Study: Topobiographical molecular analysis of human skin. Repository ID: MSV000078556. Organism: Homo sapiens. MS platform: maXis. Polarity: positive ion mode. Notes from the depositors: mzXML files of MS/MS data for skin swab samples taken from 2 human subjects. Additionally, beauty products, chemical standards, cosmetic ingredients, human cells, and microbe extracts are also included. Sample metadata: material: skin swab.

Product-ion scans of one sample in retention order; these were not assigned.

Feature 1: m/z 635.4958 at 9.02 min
strong (>30%): 635.4886
medium (5-30%): 115.1102 117.0913 173.1534 299.2386 626.9780 627.4780 627.9829 628.4808 629.4477

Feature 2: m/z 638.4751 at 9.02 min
strong (>30%): 635.4897 635.9869 636.4852 638.4668
medium (5-30%): 115.1145 173.1533 175.1352 626.9758 627.4789 627.9724

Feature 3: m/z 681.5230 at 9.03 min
strong (>30%): 337.1044 365.1370 681.5213
medium (5-30%): 117.0892 233.1707 338.1040 366.1346 663.4445 665.4594 675.5076

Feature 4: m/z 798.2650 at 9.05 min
strong (>30%): 798.2668
medium (5-30%): 117.0898 186.1213 233.1749 467.3057 505.3293 525.8433 612.4086 621.4209 679.4645

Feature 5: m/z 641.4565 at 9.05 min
strong (>30%): 637.9660 638.4673 638.9702 641.4540
medium (5-30%): 214.1535 255.1581 299.0705 629.4507 629.9504 639.4714

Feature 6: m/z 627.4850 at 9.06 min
strong (>30%): 173.1544 627.4792
medium (5-30%): 115.1105 174.1571 231.1986 233.1703 269.7168 298.7426 301.2129 328.2661

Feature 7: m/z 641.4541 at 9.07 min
strong (>30%): 637.9666 638.4686 638.9696 641.4488
medium (5-30%): 173.1527 231.1949 272.1949 629.4487 639.4733
weak (<5%): 115.1097

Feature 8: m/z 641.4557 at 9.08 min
strong (>30%): 637.9666 638.4699 638.9717
medium (5-30%): 173.1544 214.1526 243.1747 629.4514 629.9582 639.4695 641.4467

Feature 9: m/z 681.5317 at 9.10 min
strong (>30%): 337.1051 365.1349 366.1352 676.1738
medium (5-30%): 173.1532 233.1761 269.7235 338.1126 640.4438 675.4864

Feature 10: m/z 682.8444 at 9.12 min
strong (>30%): 115.1117 173.1547 272.6986 337.1026 365.1349 366.1394 675.8373 677.4915 681.1863 682.8392

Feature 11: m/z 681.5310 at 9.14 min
strong (>30%): 117.0900 173.1525 175.1342 231.1941 337.1061 365.1354 675.5098 675.8417 676.1750 677.4929

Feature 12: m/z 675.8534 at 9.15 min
strong (>30%): 337.1073 365.1371
medium (5-30%): 173.1536 233.1807 298.7333 309.2767 366.1358 640.4498 673.4985 675.8448

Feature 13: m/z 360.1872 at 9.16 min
strong (>30%): 105.0349 163.0747
medium (5-30%): 107.9641 129.9955 149.0583 158.0297 164.0798 245.2318 274.8073 329.0525

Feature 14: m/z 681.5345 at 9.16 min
strong (>30%): 115.1125 117.0897 173.1525 337.1032 365.1334 366.1381 675.5068 675.8464 676.1781 676.5106

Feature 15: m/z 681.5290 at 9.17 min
strong (>30%): 365.1389 681.5191
medium (5-30%): 115.1103 117.0916 173.1531 231.1959 233.1739 337.1024 675.5054 675.8424

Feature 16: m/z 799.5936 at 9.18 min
strong (>30%): 621.4168 797.9290 799.5820
medium (5-30%): 108.0840 159.1363 291.2169 389.2479 737.5075 795.5384 796.5423

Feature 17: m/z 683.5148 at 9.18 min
strong (>30%): 681.1851 681.5223 681.8520 683.5060
medium (5-30%): 115.1105 173.1525 231.1941 675.5090 675.8458 676.1769

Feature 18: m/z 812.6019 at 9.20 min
strong (>30%): 809.6197 810.1186 810.6198 812.5978
medium (5-30%): 115.1128 117.0900 173.1534 231.1960 365.1401 801.5946

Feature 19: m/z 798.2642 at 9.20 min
strong (>30%): 233.1725 737.4945 798.2643
medium (5-30%): 389.2518 563.3714 612.9090 621.4230 679.4602 794.5812 795.5486

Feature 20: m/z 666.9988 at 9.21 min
strong (>30%): 663.8246 664.5067 665.0117
medium (5-30%): 269.7181 656.0057 656.9968 663.4880 664.1587 664.8281 665.1332

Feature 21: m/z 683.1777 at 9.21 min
strong (>30%): 681.1879 681.5212 683.1696
medium (5-30%): 117.0914 173.1522 675.5125 675.8478 676.5040 677.4977 677.8271

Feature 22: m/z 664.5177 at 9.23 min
strong (>30%): 664.5089
medium (5-30%): 117.0910 173.1533 656.5027 661.8453 662.1694
weak (<5%): 655.9990 656.1594 656.8271 657.0001

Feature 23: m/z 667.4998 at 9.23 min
strong (>30%): 664.5085 665.0107 665.5148 667.4907
medium (5-30%): 115.1131 117.0911 173.1544 655.9959 656.4915 665.8109

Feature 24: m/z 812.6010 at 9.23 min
strong (>30%): 809.6140 810.1168 810.6163 812.5972
medium (5-30%): 115.1104 173.1534 175.1346 233.1763 291.2170 809.2764

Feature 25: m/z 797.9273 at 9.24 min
strong (>30%): 115.0769 117.0914 175.1319 233.1745 291.2142 409.2697 496.3225 737.4999 795.5446 797.9291

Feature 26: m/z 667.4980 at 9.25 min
strong (>30%): 664.5108 665.0118 665.5126 667.4896
medium (5-30%): 115.1115 117.0903 173.1526 655.9988 656.5002 657.9926

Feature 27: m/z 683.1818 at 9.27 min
strong (>30%): 681.1843 681.5187 683.1725
medium (5-30%): 115.1115 117.0917 173.1539 233.1738 675.5124 675.8383 676.1868

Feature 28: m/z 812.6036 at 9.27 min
strong (>30%): 809.6146 810.1176 810.6157 812.5952
medium (5-30%): 115.1133 117.0904 173.1537 175.1314 231.1953 347.2800

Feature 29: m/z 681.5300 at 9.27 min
strong (>30%): 115.1117 117.0907 173.1537 337.1035 365.1345 676.1825 677.5021 678.5228 679.0274
medium (5-30%): 675.5099

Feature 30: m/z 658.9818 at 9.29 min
strong (>30%): 115.1124 173.1534 231.1932 655.9962 656.5004 657.0002
medium (5-30%): 117.0906 175.1311 269.7196 298.7415
